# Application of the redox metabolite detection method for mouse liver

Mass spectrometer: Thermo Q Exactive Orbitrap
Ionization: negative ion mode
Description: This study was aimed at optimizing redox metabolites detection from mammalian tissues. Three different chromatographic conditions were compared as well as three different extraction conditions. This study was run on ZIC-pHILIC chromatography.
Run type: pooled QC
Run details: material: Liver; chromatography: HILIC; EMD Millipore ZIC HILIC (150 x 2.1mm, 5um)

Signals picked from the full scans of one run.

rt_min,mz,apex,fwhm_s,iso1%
20.17,142.051,2.1e4,11,-
20.17,163.077,1.8e4,6,-
20.17,578.774,1.6e4,6,-
20.20,432.816,6.1e4,23,-
20.20,472.809,3.1e4,12,-
20.20,160.062,1.9e4,35,-
20.20,253.144,1.6e4,7,-
20.20,114.952,1.5e4,9,-
20.20,139.015,1.5e4,15,-
20.20,105.056,1.5e4,6,-
20.22,133.066,1.7e4,35,-
20.25,246.904,2.6e4,12,-
20.25,554.756,2.2e4,9,-
20.25,392.835,2.0e4,11,-
20.25,404.841,1.8e4,8,-
20.25,398.839,1.7e4,21,-
20.25,166.023,1.7e4,12,-
20.25,434.814,1.6e4,6,-
20.27,156.952,6.5e4,14,-
20.27,282.903,4.1e4,37,-
20.27,328.850,2.3e4,29,-
20.27,140.035,2.2e4,33,-
20.27,538.779,1.9e4,15,-
20.27,125.061,1.8e4,12,-
20.27,116.072,1.7e4,11,-
20.27,151.051,1.6e4,11,-
20.27,213.150,1.6e4,8,-
20.27,249.171,1.5e4,17,-
20.30,183.103,2.1e4,29,-
20.30,338.870,2.0e4,6,-
20.30,532.763,1.7e4,14,-
20.30,145.087,1.6e4,18,-
20.32,466.791,2.2e4,26,-
20.32,223.077,2.2e4,5,-
20.32,159.103,1.9e4,21,-
20.32,114.952,1.8e4,11,-
20.32,167.038,1.8e4,6,-
20.32,372.066,1.5e4,5,-
20.35,168.961,2.0e4,29,-
20.37,175.025,4.3e4,6,-
